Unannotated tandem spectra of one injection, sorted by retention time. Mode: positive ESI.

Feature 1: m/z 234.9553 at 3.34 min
234.9538(1000)
207.0601(261)
198.9358(200)
209.0659(200)
219.0537(176)
212.9973(144)
200.9447(118)
216.9390(114)
119.0794(110)
145.0213(110)
202.9492(104)
191.0209(98)
191.0600(87)
225.0635(85)
128.9814(83)
126.9956(75)
217.2535(50)
190.9566(28)
217.9043(17)

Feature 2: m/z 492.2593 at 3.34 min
492.2538(1000)
489.2474(128)
469.3860(83)
481.2525(82)
385.4740(80)
177.1104(78)
481.7671(78)
462.8638(73)
448.8483(70)
217.1029(68)
479.2492(68)
340.8223(67)
352.4005(61)
423.0518(57)
486.9647(51)
440.8648(50)
490.3085(50)
446.8456(49)
462.2004(48)
423.6754(48)
445.1853(48)
277.0884(47)

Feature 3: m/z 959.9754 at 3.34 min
959.9687(1000)
801.6791(148)
692.5405(143)
763.4648(138)
801.7688(119)
800.3010(103)
519.2263(102)
570.2422(99)
713.9370(96)
706.8843(86)
870.6542(74)
957.2653(74)
654.6772(67)
757.1788(67)
926.6033(65)
409.0985(62)
429.6719(62)
473.1560(59)
781.1178(57)
347.1577(56)
883.9271(55)
958.4056(55)

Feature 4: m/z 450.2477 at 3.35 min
133.0853(1000)
89.0616(768)
414.8648(459)
177.1158(312)
448.2316(250)
450.2457(246)
199.1251(241)
389.8632(215)
415.8560(209)
422.8351(194)
333.1170(184)
155.1006(177)
143.1113(176)
327.1946(168)
408.8458(168)
178.1189(165)
433.2144(161)
398.8797(157)
399.1767(154)
183.0843(147)
222.1458(143)
436.5045(142)

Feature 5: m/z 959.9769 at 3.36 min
959.9634(1000)
709.2968(257)
885.8796(242)
546.7130(231)
547.2756(202)
709.6491(169)
843.6188(156)
806.6713(136)
957.9489(136)
872.6573(129)
691.3599(123)
691.7197(113)
668.3268(111)
796.4650(108)
750.1850(103)
782.6608(101)
854.0248(97)
656.2197(90)
944.0099(75)
492.8224(66)
735.2248(61)
921.1534(30)

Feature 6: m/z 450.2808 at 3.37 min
435.2112(1000)
133.0876(926)
177.1086(811)
89.0610(516)
134.0884(364)
402.1995(348)
433.8780(346)
433.2028(300)
221.1444(295)
233.0629(283)
219.0985(279)
381.1831(277)
305.1815(272)
283.1839(260)
421.8392(260)
435.8503(258)
403.8539(253)
263.9120(237)
322.8900(237)
380.8510(235)
181.0381(226)
202.1070(224)

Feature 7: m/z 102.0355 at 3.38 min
84.9600(1000)
88.0229(871)
97.0306(642)
79.0202(404)
85.0369(53)

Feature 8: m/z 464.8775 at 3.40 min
368.8845(1000)
429.8618(783)
446.8606(673)
447.8805(607)
448.2152(595)
332.8679(542)
449.8852(524)
428.8608(432)
392.8365(422)
430.8575(402)
329.8913(356)
374.8315(356)
451.1798(320)
324.1478(315)
442.2158(298)
410.8345(295)
271.0624(290)
273.0355(281)
359.8592(278)
428.5062(268)
252.0810(256)
459.8954(241)

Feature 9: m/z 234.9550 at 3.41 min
234.9537(1000)
198.9295(285)
216.9388(242)
188.9035(228)
219.0534(173)
106.0503(163)
217.9320(159)
218.1772(142)
161.0148(140)
230.0460(116)
210.9506(107)
191.0559(86)
188.9702(65)
185.9031(56)

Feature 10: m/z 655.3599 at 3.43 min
655.3524(1000)
652.3465(190)
652.8467(179)
653.3572(128)
177.1154(78)
644.8699(61)
644.3583(44)
393.2059(41)
525.2896(39)
568.7962(38)
528.6814(31)
345.0981(30)
653.8532(30)
89.0626(30)
525.2566(29)
493.0791(29)
461.8110(28)
561.6332(28)
243.1215(28)
597.9790(28)
181.0846(28)
198.0841(27)

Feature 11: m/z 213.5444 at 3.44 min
212.0323(1000)
143.9961(851)
194.0302(810)
202.0316(790)
202.9538(764)
211.0365(713)
146.9166(662)
170.0572(584)
209.9565(523)
191.9418(472)
108.0423(446)
145.0415(446)
98.9782(415)
201.9899(405)
93.0572(374)
155.9475(369)
177.9994(333)
194.9479(333)
97.0390(318)
185.0232(292)
203.0127(220)
202.2448(92)

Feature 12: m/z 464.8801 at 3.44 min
333.0620(1000)
464.8766(243)
157.0858(150)
334.0654(143)
446.8658(136)
392.8306(134)
410.8434(122)
447.8679(122)
448.2856(110)
368.8849(101)
428.8456(97)
207.0599(95)
450.2248(94)
314.8619(83)
189.0431(75)
449.8811(75)
311.8247(73)
437.2364(69)
387.8990(65)
366.1403(64)
386.8970(63)
448.5486(62)

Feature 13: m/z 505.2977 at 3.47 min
133.0845(1000)
232.1284(588)
221.1374(520)
330.8803(503)
503.2759(451)
418.7596(374)
210.1208(343)
263.8768(337)
344.8637(337)
421.3307(320)
488.7984(320)
503.5753(312)
503.1735(306)
498.9911(294)
180.0803(289)
367.3632(289)
388.9034(289)
490.4858(274)
491.9138(271)
133.1145(263)
163.0840(263)
131.0704(254)

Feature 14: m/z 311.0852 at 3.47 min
311.0829(1000)
156.0771(150)
156.0129(59)
276.9062(51)
245.1077(34)
308.9176(29)
219.9191(27)
258.8948(26)
293.9061(25)
265.1711(25)
259.9502(23)
230.9281(22)
294.9130(22)
141.0551(21)
301.9114(21)
156.9592(19)
157.0151(18)
302.0629(18)
265.1051(18)
300.8933(17)
299.9026(17)
218.0193(17)

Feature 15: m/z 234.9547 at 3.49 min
234.9524(1000)
219.0531(267)
216.9404(256)
198.9285(172)
207.0580(153)
148.9445(133)
196.0856(128)
163.0319(114)
181.0372(105)
211.9542(91)
180.9424(78)

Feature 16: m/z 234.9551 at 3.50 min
216.9367(1000)
144.0434(738)
226.1213(603)
74.9780(559)
163.0298(383)
215.9541(383)
206.0452(338)
213.0463(333)
217.9633(311)
105.0688(279)
171.9306(275)
198.9402(275)
146.9944(243)
216.9760(176)

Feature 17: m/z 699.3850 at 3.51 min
699.3802(1000)
696.3765(188)
697.4061(181)
696.8987(159)
584.0924(139)
133.0876(136)
697.8687(129)
688.3837(128)
535.1276(120)
381.8510(113)
375.1995(110)
697.3632(104)
343.8568(93)
564.2725(93)
572.7351(93)
531.2753(91)
569.3200(91)
131.0704(89)
303.3105(89)
673.2120(89)
239.1443(85)
277.8591(84)

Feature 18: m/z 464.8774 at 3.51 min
446.8683(1000)
428.8518(942)
464.8778(806)
374.8200(555)
327.2019(378)
430.8473(319)
410.8394(311)
329.8845(292)
352.8748(274)
326.8290(272)
370.8762(255)
334.8644(253)
366.8596(240)
177.1138(238)
344.8424(236)
448.8858(234)
286.3325(232)
393.8201(228)
406.3480(226)
393.8687(223)
330.3869(221)
412.3822(219)

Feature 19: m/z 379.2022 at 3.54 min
290.8962(1000)
174.0782(878)
350.3794(859)
348.0346(825)
238.8835(798)
366.1094(784)
330.9072(750)
342.2383(750)
274.9135(716)
316.0558(709)
321.1594(709)
377.1710(703)
241.1253(696)
328.2010(656)
177.1144(649)
303.1052(642)
135.1033(635)
133.0858(615)
217.0328(615)
277.0974(615)
325.8517(615)
236.0023(608)

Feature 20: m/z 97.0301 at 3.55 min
88.0221(1000)
90.9494(638)
78.9993(378)

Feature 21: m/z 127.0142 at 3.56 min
84.9601(1000)
116.9314(516)
90.9489(346)

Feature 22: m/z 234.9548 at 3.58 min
234.9537(1000)
216.9424(397)
198.9304(266)
164.9246(149)
155.9222(140)
229.9622(120)
192.9415(117)
162.1406(116)
200.9426(107)
218.9704(106)
219.0225(101)
167.9074(89)
184.9310(89)
218.9384(85)
181.0381(67)
227.1165(67)
191.0587(60)
117.0843(57)
207.0525(54)
169.9171(46)
205.0300(32)

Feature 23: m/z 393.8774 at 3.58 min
133.0871(1000)
89.0592(699)
393.8771(626)
196.0896(262)
129.0551(246)
188.1264(242)
278.9203(185)
204.7702(181)
277.1049(179)
221.1395(177)
356.8651(176)
391.4393(176)
251.0791(163)
177.1223(161)
218.1016(161)
178.1128(159)
248.8529(155)
263.0786(155)
107.0725(153)
328.6515(152)
357.8937(152)
360.3727(150)

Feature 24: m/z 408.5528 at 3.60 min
368.8846(1000)
388.8935(934)
233.0670(827)
133.0867(771)
199.9105(588)
234.0765(574)
177.1298(554)
196.0890(547)
262.1089(467)
232.1287(464)
174.0757(446)
232.9413(446)
277.0973(443)
314.8499(422)
293.1477(398)
359.8811(391)
372.8718(387)
219.0727(384)
401.1219(377)
284.8572(367)
188.1049(360)
336.9024(343)

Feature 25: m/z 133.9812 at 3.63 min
133.9794(1000)
115.9702(260)
116.0568(212)
124.9728(157)
97.9566(58)

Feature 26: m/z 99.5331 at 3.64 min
88.0232(1000)
97.0291(706)
79.0189(253)
97.9911(106)
82.0133(103)

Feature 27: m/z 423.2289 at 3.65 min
133.0864(1000)
89.0598(948)
177.1126(521)
423.2284(227)
283.1727(209)
327.2003(195)
166.0906(170)
155.1062(148)
232.1285(145)
131.0707(125)
175.0983(121)
245.1482(111)
349.1876(106)
265.1643(101)
221.1311(94)
265.8758(90)
87.0489(85)
337.9095(85)
199.1210(83)
340.1886(83)
239.1600(81)
305.1940(78)

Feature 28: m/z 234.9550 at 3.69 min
234.9538(1000)
219.0527(367)
207.0642(186)
221.9307(175)
216.0583(158)
134.0539(145)
217.0289(139)
213.9877(132)
115.0084(109)
231.0531(104)
225.1285(100)

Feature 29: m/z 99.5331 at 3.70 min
88.0244(1000)
97.0334(433)
79.0191(319)
87.0032(211)
91.0295(156)
97.0036(118)

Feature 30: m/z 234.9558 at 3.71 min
199.9354(1000)
211.9504(929)
134.9492(894)
198.9241(805)
166.9662(752)
216.9335(717)
191.0550(681)
228.9639(637)
196.9186(380)

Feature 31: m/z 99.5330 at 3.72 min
88.0232(1000)
97.0318(604)
79.0191(197)
91.0472(137)

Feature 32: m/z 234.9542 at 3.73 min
234.9545(1000)
207.0532(387)
187.0762(299)
202.9498(282)
216.9388(241)
230.9342(229)
189.0440(209)
175.9330(180)
149.0098(161)
203.0230(139)
231.9258(131)
208.1510(97)
207.0239(58)

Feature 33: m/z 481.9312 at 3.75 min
133.0871(1000)
177.1122(810)
89.0611(771)
481.9252(727)
221.1383(356)
102.0695(212)
166.0906(177)
283.1747(155)
210.1161(151)
232.1285(123)
144.0780(120)
178.1145(114)
164.1088(111)
131.0680(100)
155.1015(97)
239.1510(89)
188.1041(89)
199.1235(86)
349.1844(83)
309.1908(81)
276.1565(79)
464.8736(74)

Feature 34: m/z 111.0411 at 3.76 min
88.0252(1000)
99.0134(926)
97.0339(582)
100.0326(508)
87.0042(143)
94.0300(45)

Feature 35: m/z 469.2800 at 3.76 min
133.0855(1000)
89.0597(454)
221.1413(281)
177.1136(254)
117.0892(166)
467.2659(138)
442.3030(131)
283.1732(125)
125.0839(116)
363.3890(109)
313.8834(99)
461.8333(99)
466.9032(97)
232.1420(96)
155.0927(93)
371.3726(93)
437.2360(92)
265.1521(91)
448.8625(91)
452.8720(91)
389.2840(87)
393.8507(83)

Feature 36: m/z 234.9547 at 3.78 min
216.9319(1000)
194.0582(925)
166.9283(825)
107.0846(817)
224.0818(733)
181.0408(675)
191.0585(658)
213.9219(617)
151.0277(592)
225.2187(592)
207.0515(566)
198.9344(517)
167.0562(467)
191.0166(350)
108.9510(192)
209.9077(108)

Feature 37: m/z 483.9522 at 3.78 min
133.0866(1000)
89.0606(775)
177.1150(297)
310.9134(227)
464.8811(203)
188.1064(163)
90.0657(145)
221.1416(144)
283.1790(143)
481.2683(140)
393.2089(140)
448.8617(113)
124.0836(111)
244.1078(111)
327.1979(107)
151.0441(103)
435.8262(103)
381.8098(100)
428.8351(99)
234.0749(96)
349.1806(96)
473.6502(96)

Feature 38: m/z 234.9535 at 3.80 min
234.9518(1000)
226.1258(215)
221.9229(213)
225.0690(211)
198.9277(193)
206.0241(177)
145.0176(136)
216.9470(134)
219.0578(119)
214.2054(38)

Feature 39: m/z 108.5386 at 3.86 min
98.5116(1000)
90.5273(857)
99.5338(723)
89.5070(306)
89.0100(301)
97.5146(293)
81.5206(259)
87.0054(220)

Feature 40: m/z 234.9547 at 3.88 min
234.9531(1000)
211.9566(360)
219.9569(247)
216.9342(149)
86.0970(146)
225.0693(146)
217.9391(138)
198.9327(134)
228.9670(134)
209.0687(130)
213.0474(128)
217.0950(115)

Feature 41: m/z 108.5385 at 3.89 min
88.0252(1000)
79.0190(968)
98.0135(716)
97.0298(701)
97.0014(197)
87.0017(165)

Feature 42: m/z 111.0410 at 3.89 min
88.0241(1000)
100.0356(674)
88.0094(464)
79.0191(392)
99.0115(339)
97.0311(320)
74.9774(282)
99.8806(107)
78.0951(66)
88.9087(53)

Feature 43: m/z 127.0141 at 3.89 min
99.0048(1000)
89.9656(380)
86.0620(274)
103.0247(242)
84.9610(239)
107.9728(178)

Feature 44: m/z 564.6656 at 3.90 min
177.1136(1000)
133.0861(931)
89.0609(704)
221.1368(307)
131.0716(231)
155.0954(151)
124.0805(146)
561.6773(128)
328.2081(124)
199.1286(110)
407.8895(97)
524.2732(95)
276.1593(92)
117.0921(91)
151.1022(91)
468.1372(90)
309.1833(88)
359.1037(88)
350.9312(85)
161.1159(84)
557.3209(82)
502.1109(81)

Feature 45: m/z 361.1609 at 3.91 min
361.1562(1000)
343.1440(562)
257.0735(127)
301.0994(76)
299.1186(60)
359.2021(38)
308.3619(37)
283.0873(37)
207.0949(36)
284.1045(34)
328.7914(33)
228.9105(31)
262.1227(30)
302.0998(29)
167.0739(28)
320.0652(28)
173.0529(27)
223.9314(26)
350.8984(25)
342.2355(25)
237.0727(24)
275.0783(23)

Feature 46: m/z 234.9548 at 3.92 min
234.9509(1000)
198.9275(284)
223.9736(235)
216.9366(230)
211.9557(224)
227.0675(221)
181.0364(183)
202.9665(174)
143.0009(167)
189.0425(149)
151.0325(147)
219.0551(147)
225.0776(129)

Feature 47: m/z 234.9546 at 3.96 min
234.9507(1000)
216.9463(528)
198.9345(406)
173.0476(372)
207.0537(342)
216.1126(267)
199.9244(261)
137.0116(249)
191.0612(249)
219.1036(237)
200.9440(213)
198.0460(72)

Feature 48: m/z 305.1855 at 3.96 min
245.1530(1000)
268.9313(252)
246.1622(242)
270.0673(163)
267.9882(162)
211.0684(158)
191.0311(130)
276.9472(117)
295.9266(115)
246.0911(57)

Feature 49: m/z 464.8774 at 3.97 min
133.0884(1000)
446.8619(646)
368.8853(615)
177.1153(604)
89.0624(417)
428.8646(316)
437.2340(267)
350.8692(249)
221.1358(238)
447.8600(223)
314.8529(208)
356.8158(203)
392.8231(191)
133.1171(188)
463.2372(182)
251.0850(178)
189.0423(176)
386.8966(176)
124.0825(175)
453.4424(171)
456.2358(168)
462.2546(166)

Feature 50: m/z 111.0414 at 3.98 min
88.0238(1000)
79.0182(711)
97.0296(662)
100.0343(506)
99.0146(328)
89.0299(197)
111.0412(78)

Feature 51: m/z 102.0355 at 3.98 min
88.0242(1000)
79.0196(707)
84.9609(648)
91.0303(271)
98.0262(224)
97.0282(164)
80.0190(131)
88.0668(42)

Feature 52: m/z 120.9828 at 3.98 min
84.9610(1000)
102.9711(317)
120.9806(257)
104.9785(58)
85.9659(56)

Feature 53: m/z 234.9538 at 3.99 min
234.9519(1000)
185.9250(122)
175.9360(116)
191.9804(105)
211.9601(99)
198.9379(99)
225.0638(97)
209.1070(86)
145.0216(83)
210.9723(83)
207.0551(77)
218.9357(68)
217.0896(66)
219.0485(63)
209.0673(58)

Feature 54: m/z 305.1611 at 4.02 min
305.1586(1000)
234.8743(111)
235.9025(105)
121.0996(91)
245.1488(91)
249.0170(83)
232.9153(73)
251.9165(73)
281.0604(68)
193.0533(56)
212.9216(56)
268.9257(38)
270.1532(11)

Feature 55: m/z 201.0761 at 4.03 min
201.0731(1000)
183.0319(65)
194.9999(58)
137.0980(44)
183.1928(11)
164.9641(10)

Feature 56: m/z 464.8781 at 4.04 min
392.8383(1000)
428.8503(759)
350.8700(661)
446.8743(625)
368.8857(604)
332.8607(479)
374.8236(433)
386.9164(427)
356.8139(415)
314.8539(404)
463.2674(370)
410.8371(360)
177.1222(337)
432.8897(337)
296.8432(332)
251.0878(293)
455.0280(280)
351.8819(272)
306.8961(259)
366.8475(259)
373.3050(259)
463.1931(259)

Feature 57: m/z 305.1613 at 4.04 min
297.8987(1000)
224.8953(737)
168.0611(731)
256.9014(560)
269.9332(469)
230.8780(457)
282.9067(412)
218.9014(389)
245.8890(383)
301.1013(371)
288.0110(326)
281.9170(297)
270.7834(274)
270.7033(217)

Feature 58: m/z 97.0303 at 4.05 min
78.9977(1000)
87.0051(800)
88.8805(146)

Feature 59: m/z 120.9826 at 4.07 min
84.9600(1000)
120.9816(317)
102.9705(218)
85.9641(48)

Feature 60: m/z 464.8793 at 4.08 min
446.8613(1000)
374.8177(677)
464.8813(617)
428.8487(496)
368.8817(458)
412.8409(449)
314.8549(417)
332.8673(296)
350.8751(270)
381.3442(249)
448.8694(247)
157.0786(243)
392.8334(236)
429.8672(226)
208.0573(223)
379.9006(223)
349.8934(219)
123.0394(217)
305.8412(217)
383.9315(217)
211.0280(211)
376.8195(211)

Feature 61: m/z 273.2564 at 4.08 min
273.2524(1000)
212.2016(618)
236.9517(312)
213.2061(273)
200.9211(252)
202.9369(200)
155.9626(178)
127.1105(146)
252.9702(146)
226.9600(140)
162.0602(136)
241.9410(128)
268.9471(120)
235.9469(116)
89.0777(94)
194.9117(89)
230.9302(88)
269.9130(84)
217.0677(62)
205.8917(57)
198.1286(40)
255.1564(37)

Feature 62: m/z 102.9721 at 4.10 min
84.9600(1000)
88.0234(801)
97.0313(575)
102.9709(515)

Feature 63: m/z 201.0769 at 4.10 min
201.0738(1000)
184.9658(86)
191.9390(77)
173.9292(71)
182.9811(54)
166.9979(52)
164.9751(49)
133.0780(45)
176.9810(21)

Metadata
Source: Homo sapiens
MS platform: maXis
Material: facial skin swab
Extract: ethanol-water 1:1
Clinical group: healthy
Method: C18 reverse phase, ESI positive, maXis
Data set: Shiseido skin samples
MassIVE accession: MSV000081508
